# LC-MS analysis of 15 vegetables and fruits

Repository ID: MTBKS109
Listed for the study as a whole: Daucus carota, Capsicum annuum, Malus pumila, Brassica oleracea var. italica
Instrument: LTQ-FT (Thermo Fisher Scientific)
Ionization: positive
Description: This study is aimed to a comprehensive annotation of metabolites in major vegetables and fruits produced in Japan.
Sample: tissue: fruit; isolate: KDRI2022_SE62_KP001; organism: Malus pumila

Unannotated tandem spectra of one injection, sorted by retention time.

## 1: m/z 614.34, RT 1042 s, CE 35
264.20 5
305.58 9
309.22 19
345.31 5
365.31 32
414.18 11
443.22 100
451.02 7
452.34 45
522.46 27
524.06 4
563.85 6
596.29 14

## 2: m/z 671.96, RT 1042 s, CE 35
223.28 23
258.91 25
455.79 53
526.81 13
605.10 100
653.57 41

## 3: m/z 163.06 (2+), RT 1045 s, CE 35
84.90 9
96.90 11
98.93 5
102.91 5
106.91 7
114.87 6
116.87 100
126.94 16
134.91 19
144.87 86

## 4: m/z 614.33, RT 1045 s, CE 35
245.36 48
301.32 79
308.37 100
324.83 36
356.52 24
357.29 14
433.10 29
443.02 37
517.09 68
596.76 13

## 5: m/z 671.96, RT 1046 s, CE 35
295.34 24
322.93 22
329.26 22
404.18 8
463.33 39
488.95 21
542.43 25
567.35 100
574.34 31
654.26 6
655.30 31

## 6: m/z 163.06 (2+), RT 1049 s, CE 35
84.84 7
96.87 14
102.74 6
106.85 6
114.92 7
116.87 100
126.92 17
134.91 22
144.88 91

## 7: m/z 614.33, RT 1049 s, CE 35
258.13 5
319.99 17
323.89 4
392.72 9
416.12 3
443.02 100
451.69 6
473.32 9
510.00 5
524.86 10
551.86 7
568.09 12
569.45 26
596.12 32
597.39 7
598.20 15

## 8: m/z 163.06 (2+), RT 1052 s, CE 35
84.94 5
96.90 9
98.92 5
102.84 4
106.97 10
114.85 4
116.95 100
126.89 15
134.82 24
144.88 74

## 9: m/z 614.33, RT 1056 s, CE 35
373.06 7
392.90 14
424.01 5
443.43 100
452.23 91
455.21 19
460.08 12
464.13 32
473.11 18
516.99 10
542.67 24
555.05 30

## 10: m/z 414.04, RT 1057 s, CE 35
294.08 7
324.01 100
354.02 4
395.88 19

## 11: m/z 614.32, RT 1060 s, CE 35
228.87 11
241.99 73
302.20 78
309.02 22
314.22 17
329.72 15
349.80 24
365.23 44
371.19 8
398.02 15
452.48 48
485.49 53
518.68 100
526.07 51
555.32 23
559.91 26
595.99 14

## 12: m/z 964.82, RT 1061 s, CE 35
385.12 35
771.92 51
830.30 100

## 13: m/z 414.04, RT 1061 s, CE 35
294.03 9
306.00 5
324.01 100
396.05 18

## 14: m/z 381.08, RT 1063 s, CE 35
132.82 6
144.69 6
200.97 76
203.05 9
210.05 6
218.90 100
267.20 7
271.14 4
289.77 41
290.66 58
292.16 4
293.11 4
299.79 5
327.14 3
333.19 7
334.99 4
344.94 4
362.97 32

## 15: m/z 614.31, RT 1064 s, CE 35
214.91 24
271.98 25
327.13 12
380.98 9
405.91 21
443.28 100
476.06 33
526.33 37
551.37 25
553.04 16
560.25 11
568.48 15
597.35 30

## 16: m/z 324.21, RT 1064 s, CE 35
212.11 3
268.14 100

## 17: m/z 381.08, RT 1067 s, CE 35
200.96 100
218.99 67
231.22 4
251.01 17
252.31 5
261.22 8
290.38 56
291.22 24
299.84 6
308.19 5
313.76 4
320.78 4
335.40 6
336.21 5
337.16 8
345.47 4
353.15 8
363.03 41

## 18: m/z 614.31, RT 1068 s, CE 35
305.07 11
358.50 9
365.24 13
407.27 13
443.20 100
452.06 25
496.33 10
524.14 8
533.28 38
597.94 10
598.59 5

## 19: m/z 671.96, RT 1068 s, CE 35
205.15 81
311.34 100
464.06 54
473.28 41
567.45 41
579.06 52
603.29 36
612.90 16

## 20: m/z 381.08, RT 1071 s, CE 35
132.82 16
201.01 100
210.02 6
218.85 79
237.21 5
250.96 7
260.89 7
290.47 36
291.14 16
294.29 6
303.11 11
306.60 5
308.61 8
335.09 26
336.33 14
337.04 13
362.92 20
363.55 11

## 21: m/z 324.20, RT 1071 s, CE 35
212.06 3
268.17 100

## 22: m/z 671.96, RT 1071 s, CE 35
411.51 100
473.06 20
483.38 65
491.87 39
531.43 90
567.23 46

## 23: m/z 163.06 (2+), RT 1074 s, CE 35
84.88 7
96.88 13
98.97 6
102.91 5
106.89 9
114.93 8
116.87 100
126.86 19
134.88 19
144.86 85

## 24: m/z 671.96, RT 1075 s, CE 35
268.31 49
349.25 22
397.28 16
419.37 14
431.95 33
491.96 41
510.09 68
567.11 100

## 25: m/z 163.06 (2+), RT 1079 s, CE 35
84.87 6
96.92 13
98.76 4
102.83 6
106.96 11
114.86 5
116.94 100
126.94 18
134.86 25
144.88 85

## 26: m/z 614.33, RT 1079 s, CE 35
175.92 6
213.12 8
272.43 7
327.01 5
372.25 6
380.26 4
391.81 13
415.38 6
416.35 6
443.14 100
452.52 4
479.74 13
484.85 10
517.13 25
539.69 5
547.76 9
569.51 38
596.90 31

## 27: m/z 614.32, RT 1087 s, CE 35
227.29 8
307.34 19
349.63 11
359.27 14
361.24 22
396.45 9
415.15 39
443.30 100
451.93 16
454.86 22
485.33 15
523.84 7
568.09 9
605.31 33

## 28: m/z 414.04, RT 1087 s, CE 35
294.03 9
324.08 100
353.95 4
395.89 17

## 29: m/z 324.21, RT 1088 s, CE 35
212.03 3
268.18 100

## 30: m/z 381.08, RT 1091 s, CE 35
200.93 71
209.09 7
210.20 6
218.96 100
234.36 9
235.23 4
250.73 7
252.25 5
267.86 5
282.13 5
289.61 10
290.45 37
291.06 27
291.68 6
335.10 9
344.84 8
356.89 7
363.07 27

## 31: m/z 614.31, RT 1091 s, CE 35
357.10 24
362.09 92
418.20 49
452.05 94
516.02 53
536.08 34
547.19 89
595.66 52
596.29 100
597.63 46

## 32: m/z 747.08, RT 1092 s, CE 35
433.84 39
550.96 48
566.57 100
614.27 15
623.18 13
656.52 69
702.50 14

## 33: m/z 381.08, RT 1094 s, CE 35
191.01 5
200.89 100
209.91 10
216.07 5
219.04 88
251.01 18
284.35 6
290.16 47
290.97 33
303.25 5
318.91 4
320.95 17
335.07 13
337.01 6
345.02 8
348.29 7
351.04 5
363.01 44

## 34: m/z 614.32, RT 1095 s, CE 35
272.34 24
334.38 100
344.21 41
396.48 99
397.51 76
411.34 38
430.55 19
434.20 46
443.38 81
452.19 31
553.97 36
567.96 83

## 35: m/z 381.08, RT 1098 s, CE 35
167.97 3
201.00 100
219.01 62
233.13 6
237.03 3
250.97 16
283.83 6
290.42 61
291.10 22
323.23 5
327.24 5
345.34 6
351.08 6
357.61 5
362.17 14
363.23 22

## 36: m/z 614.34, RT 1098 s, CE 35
307.09 36
408.08 21
410.43 67
422.27 32
434.01 69
452.03 11
479.91 30
505.51 100
509.87 68
510.68 69
517.05 43
534.34 34
569.23 30
597.00 9

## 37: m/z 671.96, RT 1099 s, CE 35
385.45 11
463.63 60
481.31 39
482.56 100
537.11 56
539.37 13
566.47 14
581.05 28
613.05 45

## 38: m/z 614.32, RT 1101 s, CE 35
219.15 20
236.04 8
271.89 32
307.19 43
362.01 14
365.32 17
366.02 12
372.85 14
409.89 38
434.38 6
443.32 100
479.50 39
568.00 19
596.02 10
598.28 10

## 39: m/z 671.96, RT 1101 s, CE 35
397.31 25
419.83 37
479.17 12
567.38 100
574.27 29
595.22 22

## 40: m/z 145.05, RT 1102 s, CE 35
84.92 6
98.96 26
126.88 100

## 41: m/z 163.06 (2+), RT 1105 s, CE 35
84.79 8
88.95 4
96.84 11
98.85 4
102.86 4
106.95 12
114.82 8
116.94 100
126.87 17
134.85 26
144.95 90

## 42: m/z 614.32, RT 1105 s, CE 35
221.07 4
305.42 8
362.09 3
365.12 9
370.95 13
372.37 16
432.12 7
443.20 100
451.03 10
484.96 14
517.07 7
598.11 7

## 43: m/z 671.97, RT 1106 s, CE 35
334.25 40
415.08 30
466.49 20
482.38 81
520.04 10
523.91 24
539.53 45
567.58 23
653.92 100

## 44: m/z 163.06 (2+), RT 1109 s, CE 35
84.91 6
96.81 12
102.77 3
106.91 10
114.89 8
116.87 100
126.81 17
134.87 21
144.92 80

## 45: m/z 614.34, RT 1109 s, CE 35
219.14 11
272.20 58
309.45 20
365.44 29
422.42 5
432.27 11
442.11 23
443.44 100
479.95 11
494.13 9
505.98 4
509.29 10
517.05 4
554.08 9
596.19 40
598.54 10

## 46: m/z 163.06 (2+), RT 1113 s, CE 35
84.91 5
88.89 3
96.90 11
98.86 4
102.88 5
106.97 11
114.91 8
116.85 100
126.96 16
134.93 25
144.93 83

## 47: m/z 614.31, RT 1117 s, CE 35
312.32 18
343.85 10
355.14 6
362.06 13
365.33 10
374.32 13
432.29 20
434.27 11
443.31 54
456.27 100
517.22 86
557.06 30
567.56 46
575.37 21
596.11 13

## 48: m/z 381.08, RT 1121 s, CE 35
201.02 83
210.10 13
219.00 65
239.98 3
250.86 6
251.93 3
265.44 3
288.36 4
290.26 100
291.10 31
308.41 13
311.48 6
333.17 4
335.38 5
336.94 6
363.23 34
370.65 7
372.50 6

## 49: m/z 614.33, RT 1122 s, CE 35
331.84 100
353.25 72
421.85 27
432.16 9
443.29 34
452.71 22
494.16 9
547.45 46
553.67 52
585.00 24
595.34 19
595.96 15
597.13 33

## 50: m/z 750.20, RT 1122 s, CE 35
425.10 100
499.15 35
533.62 35
570.03 30
587.13 37
616.14 76
706.27 67

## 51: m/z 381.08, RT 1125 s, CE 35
147.02 4
158.81 3
200.91 85
218.95 79
232.91 4
234.11 5
251.08 11
290.03 48
290.80 100
299.06 6
308.26 4
309.07 5
327.10 18
335.14 15
337.15 6
345.03 21
351.17 5
363.07 45

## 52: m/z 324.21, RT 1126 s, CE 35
212.09 4
268.13 100

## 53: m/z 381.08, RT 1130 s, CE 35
145.13 4
200.31 6
200.94 59
209.95 7
218.99 100
251.02 18
255.23 5
257.36 6
277.57 5
281.88 4
289.90 29
290.66 53
299.00 4
308.43 5
335.04 9
344.88 8
347.27 5
363.23 37

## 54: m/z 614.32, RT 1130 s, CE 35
306.63 47
307.68 34
427.77 67
443.16 100
451.94 43
553.87 8

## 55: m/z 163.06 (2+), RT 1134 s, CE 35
80.81 3
84.85 5
88.87 4
96.78 11
98.93 8
102.98 3
106.88 13
114.91 9
116.86 100
121.03 3
126.94 18
134.92 25
144.90 80

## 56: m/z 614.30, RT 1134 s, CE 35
306.52 9
349.33 10
362.23 6
365.46 9
411.42 13
434.26 3
443.23 100
533.58 16
554.12 5
567.68 11
595.12 13
597.20 15

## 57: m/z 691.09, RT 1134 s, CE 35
529.03 15
551.93 27
601.20 100
614.56 39

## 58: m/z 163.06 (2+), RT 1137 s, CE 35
84.84 5
88.84 3
96.83 10
102.91 4
106.93 16
114.85 6
116.87 100
126.94 19
134.82 24
144.82 80

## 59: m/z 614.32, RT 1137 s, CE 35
271.83 11
331.82 5
365.23 21
394.25 33
432.09 17
434.42 44
442.11 78
443.21 100
452.33 31
477.26 7
493.91 8
509.74 21
546.95 7
553.93 9
575.93 33
595.91 30

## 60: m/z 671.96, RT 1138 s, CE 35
349.26 25
358.63 16
431.52 22
525.25 13
555.97 10
567.40 100
595.33 10
653.51 21

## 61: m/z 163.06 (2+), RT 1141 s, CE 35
84.90 4
88.89 4
96.89 10
102.85 4
106.90 13
114.92 7
116.88 100
126.94 16
134.82 20
144.95 65

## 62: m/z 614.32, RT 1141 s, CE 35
199.30 13
306.80 14
331.66 10
344.04 16
354.13 8
380.94 11
391.81 9
443.34 100
453.09 42
473.57 71
480.14 10
485.35 80
505.90 17
567.70 18
575.80 17
578.41 16
586.78 18
598.22 8

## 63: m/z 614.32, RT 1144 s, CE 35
323.26 8
350.42 8
365.05 12
367.29 16
415.14 58
434.04 11
443.30 100
452.21 54
493.21 10
500.51 22
523.73 91
577.54 17
594.33 22
597.12 16

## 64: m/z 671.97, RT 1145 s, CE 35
375.54 29
415.08 32
416.87 100
450.98 28
481.42 74
513.10 24
562.41 58
567.35 76
625.80 58
627.57 19
635.91 69
654.23 28

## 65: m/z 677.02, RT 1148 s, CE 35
297.29 11
333.12 8
434.02 46
494.90 100
497.30 17
502.36 43
525.47 45
617.17 31

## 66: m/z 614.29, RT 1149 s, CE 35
269.13 7
307.54 8
308.20 23
331.48 18
349.72 14
357.10 5
362.19 20
432.07 35
433.41 35
436.09 8
439.20 17
443.42 100
521.24 18
523.14 26
553.87 37
596.50 6
597.46 14
598.35 7

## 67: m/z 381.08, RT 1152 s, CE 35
182.92 5
187.42 3
190.99 3
200.97 97
218.98 93
234.10 3
236.95 3
251.21 6
261.04 5
288.19 5
290.31 100
291.19 14
308.36 11
319.08 4
321.22 14
335.15 19
336.22 6
363.01 38

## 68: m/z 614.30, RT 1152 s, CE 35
307.36 22
333.86 11
365.16 7
437.25 18
443.19 100
451.94 26
538.92 19
558.25 61
579.01 8
596.41 33
598.43 69

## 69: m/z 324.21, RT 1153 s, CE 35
268.10 100

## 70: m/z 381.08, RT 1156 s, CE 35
201.01 61
204.90 4
219.00 71
233.13 4
234.15 4
250.94 4
282.38 5
290.25 100
291.03 36
296.90 3
302.92 4
308.46 9
317.35 4
320.91 5
334.98 17
345.01 6
363.17 23
366.47 4

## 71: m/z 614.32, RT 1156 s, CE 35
223.78 57
307.50 29
308.99 20
332.99 73
349.59 35
355.17 60
365.10 10
436.10 36
443.29 100
452.07 9
455.28 40
464.12 30
501.85 58
549.81 11
584.61 16
595.86 28
597.31 64

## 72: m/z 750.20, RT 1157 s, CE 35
359.00 10
416.96 100
479.44 37
578.77 29

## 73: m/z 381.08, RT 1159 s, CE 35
182.86 5
201.02 67
209.49 11
219.03 83
227.22 4
251.11 13
252.09 5
290.31 100
291.03 22
302.57 11
308.43 6
321.10 6
335.34 12
343.96 5
344.96 6
353.56 5
362.65 13
363.32 14

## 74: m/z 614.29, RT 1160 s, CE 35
190.85 48
265.22 26
307.53 67
323.01 79
332.22 57
356.94 66
361.11 100
365.40 85
434.39 14
443.14 91
480.17 20
534.39 11
567.36 11
568.16 50
596.12 60
598.34 97
